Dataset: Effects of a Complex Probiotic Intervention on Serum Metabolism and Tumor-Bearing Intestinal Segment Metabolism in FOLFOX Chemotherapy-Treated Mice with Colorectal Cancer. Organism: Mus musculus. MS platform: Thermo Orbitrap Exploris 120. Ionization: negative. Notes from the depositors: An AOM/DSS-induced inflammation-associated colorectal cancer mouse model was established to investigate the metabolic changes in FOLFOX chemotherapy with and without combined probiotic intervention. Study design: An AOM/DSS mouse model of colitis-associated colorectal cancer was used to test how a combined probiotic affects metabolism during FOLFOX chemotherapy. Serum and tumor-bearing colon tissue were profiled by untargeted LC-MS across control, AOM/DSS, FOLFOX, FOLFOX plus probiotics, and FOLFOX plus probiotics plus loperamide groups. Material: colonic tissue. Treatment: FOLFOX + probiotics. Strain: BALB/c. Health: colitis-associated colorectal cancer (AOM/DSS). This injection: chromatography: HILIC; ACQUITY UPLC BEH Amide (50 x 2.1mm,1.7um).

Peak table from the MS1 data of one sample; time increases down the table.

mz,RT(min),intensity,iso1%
366.132,0.99,4.3e5,-
143.991,0.99,4.2e5,-
162.939,0.99,4.1e5,-
181.011,0.99,3.5e5,-
95.025,0.99,3.2e5,-
212.040,0.99,2.7e5,-
248.034,0.99,1.7e5,-
114.055,1.00,1.7e5,-
165.055,1.02,4.8e5,-
114.019,1.02,3.8e5,-
295.608,1.02,2.5e5,-
305.123,1.02,1.7e5,-
171.056,1.02,1.6e5,-
288.618,1.03,1.7e6,32
311.222,1.03,6.3e5,20
209.066,1.04,1.1e6,-
132.946,1.04,1.6e5,-
317.017,1.05,7.9e5,-
135.920,1.05,5.8e5,-
116.972,1.05,4.8e5,-
121.943,1.05,4.2e5,-
209.948,1.05,3.8e5,-
238.048,1.05,2.3e5,-
137.917,1.05,2.2e5,-
222.043,1.05,2.0e5,-
134.047,1.05,1.9e5,-
871.578,1.05,1.8e5,73
118.969,1.05,1.8e5,-
316.033,1.05,1.5e5,-
176.980,1.05,1.4e5,-
119.946,1.06,1.3e6,-
303.137,1.06,1.0e6,14
223.996,1.06,7.0e5,-
236.092,1.06,6.6e5,-
321.094,1.06,6.2e5,-
339.113,1.06,3.7e5,-
226.976,1.06,3.2e5,-
843.548,1.06,3.1e5,-
209.968,1.06,2.9e5,-
357.996,1.06,2.6e5,-
244.022,1.06,2.5e5,-
373.971,1.06,2.2e5,-
198.923,1.06,2.2e5,-
485.090,1.06,2.2e5,-
258.054,1.06,2.1e5,-
545.173,1.06,1.9e5,-
597.240,1.06,1.5e5,-
794.544,1.07,1.4e6,-
816.529,1.07,9.9e5,-
421.215,1.07,7.8e5,-
578.244,1.07,5.5e5,-
314.063,1.07,4.0e5,-
182.949,1.07,3.8e5,-
409.090,1.07,3.5e5,-
112.896,1.07,3.5e5,-
329.189,1.07,3.4e5,-
790.537,1.07,2.6e5,49
840.529,1.07,2.3e5,-
182.929,1.07,2.1e5,-
823.570,1.07,2.1e5,63
261.054,1.07,2.0e5,-
96.969,1.07,2.0e5,-
769.532,1.07,2.0e5,-
852.501,1.07,1.9e5,-
155.910,1.07,1.8e5,-
361.200,1.07,1.7e5,-
357.070,1.07,1.6e5,-
868.559,1.07,1.5e5,-
214.020,1.07,1.5e5,-
454.279,1.07,1.4e5,-
844.560,1.08,9.8e5,54
737.534,1.08,4.7e5,46
842.544,1.08,2.7e5,-
716.312,1.08,2.4e5,-
883.531,1.08,1.8e5,53
770.529,1.08,1.8e5,-
281.014,1.09,4.0e5,-
208.997,1.09,2.1e5,-
328.077,1.09,1.7e5,-
146.866,1.09,1.7e5,-
200.056,1.10,9.5e5,-
110.024,1.10,3.0e5,-
152.035,1.10,2.3e5,-
523.106,1.10,2.2e5,-
281.008,1.10,2.0e5,-
303.082,1.10,1.8e5,-
460.990,1.10,1.6e5,-
981.342,1.12,3.0e5,-
144.969,1.12,2.7e5,-
462.988,1.12,2.5e5,-
97.965,1.12,1.9e5,-
944.676,1.12,1.9e5,-
623.994,1.12,1.8e5,-
840.997,1.12,1.6e5,-
142.972,1.13,8.3e5,-
140.975,1.13,8.1e5,-
195.975,1.13,7.8e5,-
70.946,1.13,7.3e5,-
193.978,1.13,6.6e5,-
1050.015,1.13,6.3e5,76
72.943,1.13,5.9e5,-
836.006,1.13,5.6e5,-
944.009,1.13,5.0e5,-
838.669,1.13,4.9e5,89
695.330,1.13,4.8e5,-
695.996,1.13,4.8e5,-
197.972,1.13,4.2e5,-
87.972,1.13,3.7e5,-
89.969,1.13,3.0e5,-
692.668,1.13,2.8e5,-
785.000,1.13,2.7e5,-
1048.017,1.13,2.6e5,102
874.671,1.13,2.6e5,-
330.479,1.13,2.5e5,-
927.010,1.13,2.3e5,-
356.981,1.13,2.3e5,-
942.013,1.13,2.2e5,-
498.323,1.13,2.1e5,-
517.987,1.13,2.1e5,-
301.981,1.13,2.0e5,-
328.482,1.13,2.0e5,-
871.342,1.13,1.9e5,-
1018.675,1.13,1.9e5,-
284.087,1.13,1.9e5,-
800.671,1.13,1.8e5,-
767.333,1.13,1.8e5,-
838.335,1.13,1.7e5,-
943.344,1.13,1.7e5,-
354.984,1.13,1.7e5,-
640.330,1.13,1.7e5,-
500.321,1.13,1.5e5,-
499.654,1.13,1.5e5,-
675.666,1.13,1.5e5,-
125.946,1.13,1.5e5,-
838.003,1.14,8.2e5,53
836.672,1.14,5.0e5,108
694.665,1.14,4.9e5,-
693.999,1.14,4.7e5,-
1054.010,1.14,4.1e5,49
980.011,1.14,3.6e5,28
693.333,1.14,3.6e5,-
696.662,1.14,3.4e5,-
874.003,1.14,3.3e5,-
329.482,1.14,3.2e5,-
1053.344,1.14,3.1e5,-
320.063,1.14,2.8e5,-
872.674,1.14,2.8e5,-
1017.344,1.14,2.7e5,-
872.008,1.14,2.5e5,-
498.989,1.14,2.4e5,-
834.010,1.14,2.3e5,-
355.983,1.14,2.1e5,-
515.990,1.14,2.1e5,-
1048.688,1.14,2.1e5,129
784.002,1.14,1.9e5,-
659.994,1.14,1.9e5,-
926.345,1.14,1.8e5,-
464.985,1.14,1.8e5,-
983.341,1.14,1.8e5,-
786.997,1.14,1.7e5,-
621.997,1.14,1.5e5,-
834.674,1.15,2.2e5,149
676.996,1.15,1.9e5,-
642.326,1.15,1.5e5,-
837.337,1.17,4.8e5,-
979.344,1.17,3.9e5,-
945.758,1.17,1.5e5,-
367.044,1.18,4.8e5,-
978.680,1.18,3.1e5,-
783.004,1.18,2.6e5,-
1035.012,1.18,2.3e5,-
875.337,1.18,2.0e5,-
257.077,1.18,1.7e5,-
410.086,1.19,1.2e6,17
980.676,1.19,4.1e5,-
942.512,1.19,2.6e5,-
244.058,1.19,2.6e5,-
1105.019,1.19,2.6e5,-
873.338,1.19,2.4e5,-
1014.682,1.19,2.3e5,-
783.669,1.19,2.1e5,-
418.225,1.19,1.9e5,-
802.003,1.19,1.9e5,-
138.970,1.19,1.7e5,-
270.074,1.19,1.7e5,-
801.338,1.19,1.7e5,-
357.996,1.19,1.7e5,-
193.024,1.19,1.6e5,-
945.343,1.19,1.6e5,-
1034.348,1.19,1.6e5,-
715.309,1.20,5.3e5,-
420.222,1.20,4.5e5,-
340.079,1.20,2.9e5,-
1054.677,1.20,2.2e5,-
1020.012,1.20,1.7e5,-
607.278,1.22,1.4e6,43
199.001,1.22,4.3e5,-
196.001,1.22,2.5e5,-
387.192,1.22,2.3e5,-
891.507,1.22,1.8e5,-
1077.521,1.22,1.7e5,126
266.921,1.22,1.7e5,-
261.018,1.23,5.8e5,-
279.011,1.23,5.3e5,-
208.001,1.23,4.5e5,-
199.037,1.23,4.1e5,-
100.012,1.23,3.5e5,-
222.043,1.23,2.8e5,-
277.013,1.23,2.7e5,-
509.196,1.23,2.5e5,-
304.895,1.23,2.2e5,-
1033.681,1.23,2.1e5,-
182.003,1.23,1.9e5,-
243.027,1.23,1.9e5,-
835.510,1.23,1.8e5,-
245.077,1.23,1.7e5,-
365.208,1.23,1.7e5,-
840.666,1.23,1.6e5,-
315.209,1.23,1.5e5,-
328.167,1.23,1.5e5,-
259.022,1.24,1.6e6,-
223.996,1.24,1.1e6,-
92.025,1.24,9.9e5,-
211.108,1.24,8.4e5,-
210.989,1.24,7.0e5,-
172.004,1.24,7.0e5,-
225.993,1.24,5.3e5,-
370.230,1.24,3.9e5,-
1050.681,1.24,3.8e5,-
1018.011,1.24,3.3e5,-
174.002,1.24,3.1e5,-
354.235,1.24,3.0e5,-
1016.678,1.24,2.9e5,-
1018.772,1.24,2.6e5,-
128.892,1.24,2.5e5,-
211.000,1.24,2.4e5,-
245.092,1.24,2.3e5,-
944.262,1.24,1.9e5,95
1079.021,1.24,1.8e5,-
977.350,1.24,1.7e5,-
944.509,1.25,4.2e5,120
982.674,1.25,2.4e5,-
1033.015,1.25,2.2e5,-
351.216,1.25,1.5e5,-
229.064,1.26,2.5e5,-
978.014,1.26,2.4e5,-
497.657,1.26,1.6e5,-
261.006,1.27,1.6e6,-
413.162,1.27,9.7e5,23
1052.679,1.27,4.5e5,-
837.504,1.27,4.3e5,74
836.506,1.27,3.1e5,-
943.011,1.27,3.1e5,104
198.017,1.27,2.7e5,-
329.151,1.27,2.5e5,-
730.000,1.27,2.4e5,-
931.259,1.27,1.9e5,-
1032.350,1.27,1.7e5,-
1105.518,1.27,1.6e5,121
1016.011,1.28,3.2e5,-
948.005,1.28,2.6e5,-
1051.347,1.29,3.8e5,-
223.976,1.29,2.6e5,-
215.032,1.29,2.2e5,-
1079.517,1.29,1.8e5,95
1015.346,1.30,3.0e5,-
197.092,1.30,2.5e5,-
339.209,1.30,2.5e5,-
945.259,1.30,1.7e5,-
363.207,1.30,1.7e5,-
129.996,1.31,1.4e6,-
131.071,1.31,5.5e5,-
128.035,1.31,4.7e5,-
361.200,1.31,4.3e5,-
565.282,1.31,3.9e5,-
162.842,1.31,2.0e5,-
317.224,1.31,1.6e5,-
441.239,1.33,1.9e6,29
255.047,1.33,1.9e6,-
405.203,1.33,1.9e6,27
295.049,1.33,1.3e6,-
792.529,1.33,1.3e6,48
311.222,1.33,1.3e6,22
103.003,1.33,1.2e6,-
321.093,1.33,1.1e6,-
485.220,1.33,1.0e6,27
329.189,1.33,9.9e5,-
267.072,1.33,8.6e5,-
818.541,1.33,7.0e5,73
75.008,1.33,6.3e5,-
817.532,1.33,5.9e5,-
96.922,1.33,5.6e5,-
576.229,1.33,5.1e5,-
163.840,1.33,5.0e5,-
605.263,1.33,4.5e5,-
234.007,1.33,4.5e5,-
282.085,1.33,3.8e5,-
198.026,1.33,3.6e5,-
197.012,1.33,3.5e5,-
245.006,1.33,3.1e5,-
261.054,1.33,2.9e5,-
130.889,1.33,2.9e5,-
529.281,1.33,2.8e5,-
341.243,1.33,2.8e5,-
248.092,1.33,2.8e5,-
257.067,1.33,2.7e5,-
262.069,1.33,2.4e5,-
240.063,1.33,2.3e5,-
167.834,1.33,2.3e5,-
164.839,1.33,2.1e5,-
840.529,1.33,2.1e5,-
226.972,1.33,1.9e5,-
353.232,1.34,1.3e6,-
189.003,1.34,1.3e6,-
147.029,1.34,1.3e6,-
240.019,1.34,1.0e6,-
722.510,1.34,1.0e6,49
820.560,1.34,1.0e6,67
795.548,1.34,7.9e5,-
224.067,1.34,7.7e5,-
766.539,1.34,6.8e5,59
796.544,1.34,6.7e5,41
748.526,1.34,6.4e5,44
746.511,1.34,6.4e5,52
161.009,1.34,6.1e5,-
750.542,1.34,6.1e5,46
528.271,1.34,5.7e5,-
121.944,1.34,5.5e5,-
255.079,1.34,5.0e5,-
300.073,1.34,4.8e5,-
286.924,1.34,4.6e5,-
432.222,1.34,4.5e5,-
288.921,1.34,4.4e5,-
302.898,1.34,4.4e5,-
304.895,1.34,4.2e5,-
762.504,1.34,3.8e5,53
309.206,1.34,3.8e5,-
112.896,1.34,3.7e5,-
324.038,1.34,3.7e5,-
182.929,1.34,3.3e5,-
366.012,1.34,3.2e5,-
248.072,1.34,3.0e5,-
790.540,1.34,2.6e5,-
216.051,1.34,2.6e5,-
138.970,1.34,2.5e5,-
248.034,1.34,2.3e5,-
218.081,1.34,2.3e5,-
124.971,1.34,2.3e5,-
179.038,1.34,2.2e5,-
225.997,1.34,2.0e5,-
786.505,1.34,2.0e5,-
738.504,1.34,1.9e5,-
155.911,1.34,1.9e5,-
192.022,1.34,1.8e5,-
157.908,1.34,1.8e5,-
597.303,1.34,1.7e5,-
226.026,1.34,1.7e5,-
208.963,1.34,1.4e5,-
529.199,1.35,8.0e5,31
509.196,1.35,7.8e5,-
545.173,1.35,7.5e5,-
135.970,1.35,6.1e5,-
413.056,1.35,5.3e5,-
166.013,1.35,4.5e5,-
715.309,1.35,4.3e5,44
137.035,1.35,3.9e5,-
183.015,1.35,3.7e5,-
547.170,1.35,3.6e5,-
497.287,1.35,3.3e5,-
416.227,1.35,3.1e5,-
137.891,1.35,3.1e5,-
315.002,1.35,3.0e5,-
740.522,1.35,2.6e5,-
98.029,1.35,2.3e5,-
681.211,1.35,2.3e5,-
180.077,1.35,1.8e5,-
308.000,1.35,1.7e5,-
201.034,1.35,1.6e5,-
588.217,1.36,1.9e6,28
418.225,1.36,1.3e6,19
135.894,1.36,1.1e6,-
498.289,1.36,5.8e5,28
552.274,1.36,5.7e5,37
496.094,1.36,3.3e5,-
661.251,1.36,3.2e5,-
192.989,1.36,2.6e5,-
772.526,1.36,2.4e5,-
871.580,1.36,2.1e5,-
703.194,1.36,2.0e5,-
782.212,1.36,1.7e5,-
687.220,1.36,1.6e5,-
90.027,1.36,1.5e5,-
517.281,1.37,1.2e6,19
600.226,1.37,1.1e6,38
616.200,1.37,1.1e6,36
137.024,1.37,8.7e5,-
599.260,1.37,7.6e5,27
615.235,1.37,6.5e5,-
132.900,1.37,4.3e5,-
623.302,1.37,4.0e5,-
